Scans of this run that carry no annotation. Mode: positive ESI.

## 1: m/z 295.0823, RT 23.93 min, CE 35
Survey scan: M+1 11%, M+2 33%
mz: [176.1039, 196.0936, 215.1984, 233.2006, 235.1819, 240.0028, 248.1520, 250.0754, 253.1186, 260.0908, 275.1739, 277.9956]
intensity: [10, 39, 3, 5, 3, 4, 3, 4, 4, 4, 12, 100]

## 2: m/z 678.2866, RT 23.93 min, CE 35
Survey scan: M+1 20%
mz: [305.2563, 336.2223, 392.1583, 426.4047, 451.3864, 453.1053, 462.0340, 480.4152, 481.4232, 498.1537, 511.0963, 513.3506, 515.6605, 516.4230, 555.3365, 628.2173, 634.1804, 646.1518, 650.7481, 655.1574, 659.9966, 663.2517]
intensity: [3, 5, 3, 4, 4, 2, 5, 4, 2, 19, 3, 2, 8, 4, 2, 7, 4, 19, 2, 4, 100, 7]

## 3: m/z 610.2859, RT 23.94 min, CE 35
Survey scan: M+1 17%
mz: [195.0834, 196.1653, 236.1692, 237.1889, 301.1870, 302.1407, 337.1386, 365.2579, 366.2410, 368.4106, 369.2468, 397.2646, 398.2489, 436.1779, 437.3022, 448.2614, 449.2486, 561.4003, 577.3397, 578.2352, 592.2354, 593.2871]
intensity: [14, 6, 7, 4, 5, 7, 3, 8, 13, 6, 9, 47, 90, 5, 13, 42, 100, 2, 3, 36, 5, 4]

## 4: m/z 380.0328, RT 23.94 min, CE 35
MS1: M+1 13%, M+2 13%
mz: [311.9003]
intensity: [100]

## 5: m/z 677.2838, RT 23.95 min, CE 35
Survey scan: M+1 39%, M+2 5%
mz: [373.1840, 435.1848, 460.4205, 461.5002, 496.3260, 500.1932, 514.2238, 515.2253, 520.0757, 522.1882, 573.2739, 575.3760, 594.4090, 618.4714, 627.2363, 629.4883, 641.1806, 645.1115, 658.7198, 659.3355, 660.2242, 661.3691]
intensity: [5, 5, 5, 5, 6, 11, 9, 9, 6, 8, 5, 5, 7, 9, 28, 7, 8, 81, 48, 100, 9, 7]

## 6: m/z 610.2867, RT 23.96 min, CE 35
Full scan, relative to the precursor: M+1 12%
mz: [195.0645, 196.1325, 236.2309, 237.2077, 301.1577, 302.2135, 337.3989, 365.2009, 366.2318, 368.1984, 369.2354, 381.2128, 397.2420, 398.2893, 414.3448, 436.2910, 437.2764, 448.2280, 449.2363, 464.0827, 578.3308, 593.1360]
intensity: [16, 7, 6, 4, 14, 17, 4, 7, 12, 5, 12, 3, 46, 100, 3, 9, 11, 51, 96, 4, 36, 4]

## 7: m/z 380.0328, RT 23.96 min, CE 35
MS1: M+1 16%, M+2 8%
mz: [311.9005]
intensity: [100]

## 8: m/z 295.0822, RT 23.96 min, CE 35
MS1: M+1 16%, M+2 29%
mz: [176.0999, 196.1327, 215.0086, 220.0011, 233.0580, 235.1686, 240.1765, 248.1606, 249.0965, 250.1665, 253.1342, 260.0977, 275.1566, 277.9718]
intensity: [8, 29, 3, 3, 4, 4, 3, 3, 3, 3, 3, 4, 7, 100]

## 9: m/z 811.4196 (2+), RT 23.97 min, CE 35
mz: [666.2148, 667.0298, 680.1949, 681.0414, 722.7967, 723.5051, 728.0182, 736.7411, 737.5025, 788.3015, 789.0888, 793.6331, 794.4805, 802.1047, 995.4985, 1065.4717, 1066.4871, 1164.6235, 1165.5385, 1166.5038, 1222.5540, 1223.5281]
intensity: [15, 6, 47, 17, 11, 6, 9, 100, 36, 17, 10, 12, 4, 4, 4, 4, 10, 10, 13, 8, 9, 4]

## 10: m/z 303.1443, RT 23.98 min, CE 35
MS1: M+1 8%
mz: [97.1009, 109.1184, 127.0849, 155.0425, 197.0272, 215.1727, 285.0837]
intensity: [4, 22, 21, 25, 19, 68, 100]

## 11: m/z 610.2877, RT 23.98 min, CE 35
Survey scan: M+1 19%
mz: [195.1134, 196.1578, 236.2183, 237.1763, 301.1387, 302.2402, 349.2665, 365.3585, 366.3498, 368.2962, 369.2593, 397.1967, 398.2521, 436.2220, 437.1488, 448.1887, 449.3112, 464.0040, 577.5775, 578.3513, 592.2372, 593.2856]
intensity: [16, 7, 5, 4, 15, 16, 3, 6, 12, 3, 11, 43, 100, 6, 10, 50, 94, 6, 5, 34, 4, 4]

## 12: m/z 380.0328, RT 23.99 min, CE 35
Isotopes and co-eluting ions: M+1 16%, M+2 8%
mz: [311.9480]
intensity: [100]

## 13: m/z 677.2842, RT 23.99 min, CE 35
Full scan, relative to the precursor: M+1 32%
mz: [304.8518, 326.3130, 361.2106, 399.4380, 460.9909, 477.3573, 488.0385, 489.0543, 496.0394, 520.3515, 530.4506, 545.5236, 553.1564, 577.2567, 595.5355, 601.9869, 627.3654, 644.6329, 645.3093, 651.8608, 659.0488, 660.1221]
intensity: [4, 4, 7, 4, 6, 8, 10, 4, 4, 12, 5, 4, 7, 4, 4, 4, 12, 6, 24, 5, 100, 7]

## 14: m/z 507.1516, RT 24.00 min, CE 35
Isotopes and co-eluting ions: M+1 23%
mz: [345.1467]
intensity: [100]

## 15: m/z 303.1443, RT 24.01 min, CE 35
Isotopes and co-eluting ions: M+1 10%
mz: [97.0583, 109.0257, 127.1081, 155.0748, 196.8772, 215.0621, 285.1360]
intensity: [2, 20, 19, 25, 17, 66, 100]

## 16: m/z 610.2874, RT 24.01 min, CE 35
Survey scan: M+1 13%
mz: [195.1086, 196.0535, 236.2191, 237.1311, 301.0934, 302.1147, 365.2354, 366.2762, 368.2483, 369.2328, 397.2051, 398.3101, 435.1768, 436.1695, 437.2238, 448.1777, 449.1696, 462.9193, 464.0133, 578.2813, 592.2427, 593.3173]
intensity: [14, 4, 7, 4, 16, 17, 7, 11, 6, 9, 50, 93, 3, 7, 14, 49, 100, 3, 4, 38, 4, 5]

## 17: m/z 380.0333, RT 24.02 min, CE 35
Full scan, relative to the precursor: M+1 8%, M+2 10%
mz: [311.9393]
intensity: [100]

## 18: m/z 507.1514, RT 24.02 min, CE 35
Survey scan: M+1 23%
mz: [345.0948]
intensity: [100]

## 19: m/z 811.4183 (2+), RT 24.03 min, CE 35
mz: [665.8929, 666.5278, 680.1970, 681.0663, 722.7281, 723.5439, 727.7916, 736.7647, 737.4842, 788.3083, 788.9334, 793.6863, 802.1613, 995.5000, 1065.5039, 1066.5325, 1067.5282, 1164.5378, 1165.5247, 1166.5369, 1221.5444, 1222.6089]
intensity: [4, 9, 52, 17, 16, 6, 4, 100, 36, 14, 6, 10, 3, 4, 4, 6, 3, 10, 19, 5, 4, 10]

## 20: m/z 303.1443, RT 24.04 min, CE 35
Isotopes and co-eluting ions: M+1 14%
mz: [97.0939, 109.1024, 127.1125, 155.0198, 197.0584, 215.1718, 285.1370]
intensity: [3, 20, 18, 26, 15, 77, 100]

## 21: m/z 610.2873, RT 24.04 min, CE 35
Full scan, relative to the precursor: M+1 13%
mz: [195.0721, 196.0651, 236.0822, 301.0749, 302.1823, 337.2136, 349.3981, 365.2402, 366.2930, 368.2006, 369.1431, 397.2220, 398.2731, 435.1753, 436.1889, 437.2022, 448.2401, 449.3282, 463.8067, 578.2767, 592.5031, 593.3547]
intensity: [14, 5, 6, 8, 13, 3, 2, 6, 12, 6, 10, 42, 97, 2, 6, 13, 47, 100, 3, 30, 7, 4]

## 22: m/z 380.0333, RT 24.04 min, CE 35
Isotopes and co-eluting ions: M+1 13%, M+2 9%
mz: [311.9093]
intensity: [100]

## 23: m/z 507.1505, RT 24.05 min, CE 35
mz: [345.1321]
intensity: [100]

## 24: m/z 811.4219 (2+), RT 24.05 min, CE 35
mz: [665.7910, 666.5670, 680.2341, 681.0544, 722.7575, 723.5493, 728.1872, 736.7394, 737.4462, 788.3525, 788.9561, 793.3208, 794.0814, 802.4344, 994.4309, 1065.4435, 1066.5034, 1164.5312, 1165.5558, 1166.5221, 1222.5161, 1223.5745]
intensity: [4, 17, 58, 16, 13, 6, 6, 100, 43, 15, 9, 4, 9, 4, 4, 4, 9, 9, 24, 7, 10, 4]

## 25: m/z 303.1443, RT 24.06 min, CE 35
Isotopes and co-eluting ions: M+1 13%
mz: [109.1077, 127.1402, 155.0197, 197.0462, 215.1639, 285.1011]
intensity: [26, 22, 25, 21, 81, 100]

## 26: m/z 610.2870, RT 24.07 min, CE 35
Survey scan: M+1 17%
mz: [174.1304, 195.0666, 196.1214, 236.1976, 237.3000, 301.1903, 302.2983, 365.1819, 366.2144, 368.2094, 369.1758, 397.2472, 398.2603, 414.3066, 435.3995, 436.2358, 437.2294, 448.2142, 449.3143, 578.1434, 592.1581, 593.2942]
intensity: [2, 16, 6, 7, 3, 4, 5, 7, 11, 6, 8, 42, 100, 3, 2, 7, 10, 45, 100, 34, 4, 2]

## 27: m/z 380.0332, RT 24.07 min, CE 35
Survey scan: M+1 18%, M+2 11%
mz: [311.9120]
intensity: [100]

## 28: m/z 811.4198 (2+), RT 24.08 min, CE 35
mz: [666.2286, 666.9174, 680.2546, 680.9860, 722.8160, 723.4722, 727.9266, 736.9727, 788.5638, 793.4919, 802.0051, 995.3863, 1065.4602, 1066.5547, 1164.4739, 1165.5219, 1166.6090, 1221.4688, 1222.5317, 1223.5381]
intensity: [10, 3, 35, 10, 10, 3, 7, 100, 15, 9, 3, 3, 3, 6, 7, 17, 5, 3, 6, 2]

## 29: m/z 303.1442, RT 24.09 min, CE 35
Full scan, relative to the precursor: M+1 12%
mz: [109.1161, 127.1208, 155.0135, 167.1385, 196.9898, 215.0998, 257.1831, 285.1146]
intensity: [27, 25, 23, 3, 22, 91, 3, 100]

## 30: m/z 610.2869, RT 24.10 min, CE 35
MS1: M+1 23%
mz: [174.1517, 195.0360, 196.1682, 224.1717, 236.1963, 237.2328, 301.1462, 302.1420, 365.2755, 366.2942, 368.2762, 369.2557, 397.2297, 398.2217, 435.1553, 436.2144, 437.2635, 448.2198, 449.3062, 578.1922, 592.2760, 593.3112]
intensity: [5, 12, 6, 3, 7, 3, 2, 3, 6, 13, 8, 10, 38, 92, 4, 4, 10, 38, 100, 40, 5, 3]

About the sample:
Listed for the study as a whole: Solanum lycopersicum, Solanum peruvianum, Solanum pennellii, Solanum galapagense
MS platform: LTQ-FT (Thermo Fisher Scientific)
This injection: tissue: fruit; organism: Solanum pennellii; cultivar: LA0716
Data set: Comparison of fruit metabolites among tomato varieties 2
